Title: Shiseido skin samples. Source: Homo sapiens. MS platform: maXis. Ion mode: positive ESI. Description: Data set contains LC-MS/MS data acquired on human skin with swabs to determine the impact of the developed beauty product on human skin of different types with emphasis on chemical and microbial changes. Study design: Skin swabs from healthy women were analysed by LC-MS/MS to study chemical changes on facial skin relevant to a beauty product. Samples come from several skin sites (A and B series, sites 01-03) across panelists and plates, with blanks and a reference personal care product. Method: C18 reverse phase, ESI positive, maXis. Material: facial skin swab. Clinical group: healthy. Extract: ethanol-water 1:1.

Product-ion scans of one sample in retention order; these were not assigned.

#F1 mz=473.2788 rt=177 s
429.271:79 385.243:57 324.209:56 265.167:143 253.163:59 221.139:326 195.123:54 191.126:228 181.050:55 179.124:54 178.112:63 177.112:590 147.100:999 133.085:837 131.071:75 104.078:81 103.073:804 89.059:276

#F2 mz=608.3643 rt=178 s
603.279:141 593.370:135 592.359:369 591.360:999 476.826:137 466.138:165 445.903:165 441.262:151 393.303:169 372.770:159 243.038:175 237.984:173 221.163:204 219.115:173 139.036:186 133.088:239 117.095:153 87.051:269

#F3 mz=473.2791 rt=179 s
371.243:103 334.327:134 327.201:122 319.110:120 282.088:165 235.160:139 219.131:102 193.141:116 191.129:238 177.111:374 155.070:134 148.108:113 147.101:999 134.085:147 133.084:819 104.079:107 103.075:376 89.055:167

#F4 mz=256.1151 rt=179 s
251.087:381 236.947:779 235.111:889 234.109:610 233.067:567 190.087:440 187.072:356 169.125:847 168.073:745 161.065:999

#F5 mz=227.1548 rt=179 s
218.995:70 209.151:999 206.917:223 191.141:163 191.116:106 173.132:327 167.146:243 141.086:130 127.113:235 125.095:211 123.058:165 111.103:46 108.894:31 99.076:120 99.057:153 97.065:43

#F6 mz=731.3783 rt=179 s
708.826:730 689.741:922 646.396:561 631.134:653 573.051:691 533.294:576 531.262:615 519.771:999 421.169:607 414.745:837 409.013:615 372.115:645 334.092:806 331.118:653 272.109:853 223.102:699 200.099:591 181.120:737

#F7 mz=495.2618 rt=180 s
479.114:503 475.201:856 459.480:420 450.844:353 434.243:586 430.862:548 405.099:488 387.066:503 353.996:511 321.123:503 301.082:420 297.135:721 267.148:518 214.919:646 189.090:653 168.081:758 151.038:556 147.045:999

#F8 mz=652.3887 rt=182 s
636.387:999 635.381:676 633.802:241 613.229:219 576.943:196 569.257:226 566.790:221 556.490:196 522.831:229 482.210:234 458.830:236 418.226:239 299.094:236 237.129:224 182.076:236 178.062:293 177.113:370 133.088:512

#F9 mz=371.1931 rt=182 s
369.201:87 348.160:518 326.652:112 325.089:78 277.095:124 253.868:98 249.181:76 213.923:83 210.151:108 209.152:249 192.144:89 191.144:999 170.119:77 150.135:174 137.095:341 134.109:80 133.102:360 101.062:76

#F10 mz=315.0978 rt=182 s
306.105:237 297.095:999 296.154:163 289.105:163 285.134:165 267.085:339 264.032:174 259.219:175 240.082:436 233.907:184 231.230:204 231.073:266 222.076:407 219.002:196 177.009:366 169.042:201 167.069:407 159.017:175

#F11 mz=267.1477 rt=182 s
265.145:397 251.185:119 249.150:377 249.114:596 248.944:563 243.916:119 231.053:483 230.872:146 203.053:450 198.861:146 197.920:225 193.084:999 188.064:165 155.920:503 139.039:490 103.071:351

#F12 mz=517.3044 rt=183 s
507.504:103 498.487:58 473.290:76 397.241:69 327.201:80 239.148:55 235.152:68 221.136:144 191.128:172 177.110:594 147.101:739 133.086:712 131.068:108 117.088:58 107.068:55 104.077:100 103.074:999 89.058:283
